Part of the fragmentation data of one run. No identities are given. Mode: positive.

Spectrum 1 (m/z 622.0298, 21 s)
| m/z | rel. int. |
|---|---|
| 622.0258 | 100 |
| 579.1678 | 7 |
| 558.0803 | 11 |
| 495.9863 | 7 |
| 477.9539 | 8 |
| 475.9835 | 8 |
| 466.6562 | 7 |
| 456.0204 | 11 |
| 393.9757 | 8 |
| 371.9686 | 9 |
| 357.8115 | 12 |
| 286.0172 | 7 |
| 281.1468 | 9 |
| 243.8838 | 8 |
| 232.9310 | 7 |
| 227.9300 | 9 |
| 208.9663 | 7 |
| 87.9925 | 11 |

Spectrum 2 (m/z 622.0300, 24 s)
| m/z | rel. int. |
|---|---|
| 622.0308 | 100 |
| 577.7448 | 8 |
| 577.2371 | 11 |
| 558.0195 | 15 |
| 540.0067 | 10 |
| 496.1094 | 7 |
| 393.9629 | 10 |
| 351.9493 | 7 |
| 308.9451 | 14 |
| 305.9601 | 8 |
| 290.9327 | 11 |
| 275.9151 | 13 |
| 254.9285 | 7 |
| 247.9323 | 6 |
| 246.9056 | 8 |
| 239.9494 | 8 |
| 209.9379 | 10 |
| 193.1173 | 10 |

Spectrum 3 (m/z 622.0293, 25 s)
| m/z | rel. int. |
|---|---|
| 622.0275 | 100 |
| 600.0304 | 7 |
| 583.1069 | 8 |
| 576.3249 | 7 |
| 567.4337 | 7 |
| 551.0173 | 6 |
| 539.9974 | 7 |
| 526.9888 | 7 |
| 524.0064 | 6 |
| 475.9780 | 10 |
| 466.9428 | 7 |
| 451.7817 | 6 |
| 398.7899 | 9 |
| 374.8311 | 6 |
| 373.9394 | 7 |
| 353.9320 | 7 |
| 246.9202 | 12 |
| 207.9460 | 6 |

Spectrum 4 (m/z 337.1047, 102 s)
| m/z | rel. int. |
|---|---|
| 337.1067 | 100 |
| 330.1486 | 14 |
| 320.0346 | 11 |
| 319.1205 | 10 |
| 318.2302 | 12 |
| 307.1725 | 6 |
| 305.9387 | 8 |
| 297.9822 | 7 |
| 297.0536 | 8 |
| 294.9515 | 10 |
| 284.9051 | 6 |
| 277.0161 | 7 |
| 263.9370 | 11 |
| 259.0111 | 8 |
| 253.1787 | 10 |
| 210.9524 | 9 |
| 200.0089 | 11 |
| 105.0366 | 6 |

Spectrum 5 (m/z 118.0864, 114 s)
| m/z | rel. int. |
|---|---|
| 118.0880 | 100 |
| 112.9938 | 13 |
| 105.0227 | 10 |
| 92.0145 | 13 |

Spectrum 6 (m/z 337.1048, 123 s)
| m/z | rel. int. |
|---|---|
| 337.1082 | 100 |
| 335.2451 | 7 |
| 334.0526 | 8 |
| 333.8820 | 10 |
| 301.9525 | 7 |
| 284.0879 | 8 |
| 282.8987 | 9 |
| 266.9104 | 6 |
| 265.8328 | 8 |
| 250.9732 | 8 |
| 249.0385 | 5 |
| 240.9265 | 4 |
| 205.9206 | 8 |
| 172.0326 | 7 |
| 163.9778 | 7 |

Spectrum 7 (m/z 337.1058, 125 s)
| m/z | rel. int. |
|---|---|
| 337.1049 | 100 |
| 330.9123 | 7 |
| 328.9311 | 9 |
| 313.8839 | 8 |
| 310.7836 | 7 |
| 305.0587 | 8 |
| 290.9079 | 8 |
| 274.0101 | 7 |
| 273.9132 | 9 |
| 265.0419 | 8 |
| 242.0414 | 7 |
| 233.9322 | 9 |
| 230.9644 | 6 |
| 212.9371 | 7 |
| 210.9312 | 8 |
| 198.9653 | 8 |
| 190.9609 | 6 |
| 143.9973 | 7 |

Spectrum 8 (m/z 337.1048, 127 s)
| m/z | rel. int. |
|---|---|
| 337.1041 | 100 |
| 335.2979 | 7 |
| 335.1318 | 9 |
| 332.9872 | 6 |
| 325.9828 | 9 |
| 320.9369 | 14 |
| 310.9132 | 8 |
| 309.0734 | 9 |
| 292.9510 | 10 |
| 277.9438 | 10 |
| 277.1176 | 10 |
| 267.9525 | 16 |
| 252.9622 | 10 |
| 241.8994 | 7 |
| 222.8693 | 8 |
| 212.9982 | 9 |
| 175.0397 | 13 |
| 173.0065 | 8 |

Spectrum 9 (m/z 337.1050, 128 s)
| m/z | rel. int. |
|---|---|
| 337.1045 | 100 |
| 331.2031 | 12 |
| 328.9301 | 18 |
| 315.0229 | 12 |
| 314.9146 | 7 |
| 311.9598 | 5 |
| 310.8589 | 10 |
| 304.9320 | 9 |
| 300.0642 | 15 |
| 289.1629 | 13 |
| 284.9105 | 8 |
| 274.0116 | 15 |
| 264.0203 | 10 |
| 228.0257 | 6 |
| 223.0345 | 12 |
| 199.0549 | 11 |
| 188.8645 | 11 |
| 113.9668 | 18 |

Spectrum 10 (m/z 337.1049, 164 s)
| m/z | rel. int. |
|---|---|
| 337.1076 | 100 |
| 335.2151 | 10 |
| 335.1175 | 11 |
| 322.2465 | 11 |
| 313.2088 | 13 |
| 313.0067 | 7 |
| 309.1284 | 9 |
| 295.8932 | 7 |
| 263.9314 | 15 |
| 256.9013 | 9 |
| 221.9984 | 11 |
| 207.0520 | 11 |
| 204.0048 | 15 |
| 194.9990 | 10 |
| 169.0188 | 10 |
| 163.9791 | 13 |
| 130.0417 | 10 |
| 105.0339 | 11 |

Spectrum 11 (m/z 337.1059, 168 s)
| m/z | rel. int. |
|---|---|
| 337.1039 | 100 |
| 334.9043 | 12 |
| 310.9192 | 16 |
| 300.8924 | 14 |
| 298.8715 | 13 |
| 297.9504 | 10 |
| 293.9698 | 14 |
| 286.3374 | 8 |
| 278.8573 | 10 |
| 256.0308 | 9 |
| 238.8987 | 11 |
| 237.9750 | 9 |
| 216.9865 | 10 |
| 203.8777 | 11 |
| 195.0359 | 11 |
| 178.0876 | 11 |
| 99.9873 | 10 |
| 77.0217 | 8 |

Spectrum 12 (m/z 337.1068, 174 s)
| m/z | rel. int. |
|---|---|
| 337.1054 | 100 |
| 334.9652 | 11 |
| 322.0036 | 15 |
| 320.0677 | 10 |
| 314.7222 | 9 |
| 297.2251 | 7 |
| 274.9331 | 10 |
| 273.8773 | 9 |
| 269.8571 | 10 |
| 262.9255 | 11 |
| 246.0594 | 8 |
| 242.8934 | 10 |
| 229.1249 | 11 |
| 173.9919 | 6 |
| 148.0890 | 9 |
| 131.9282 | 6 |
| 123.9460 | 8 |
| 105.0340 | 12 |

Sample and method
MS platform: maXis 4G
Study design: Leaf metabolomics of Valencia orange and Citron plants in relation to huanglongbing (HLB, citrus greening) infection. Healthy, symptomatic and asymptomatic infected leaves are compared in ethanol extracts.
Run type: blank
Data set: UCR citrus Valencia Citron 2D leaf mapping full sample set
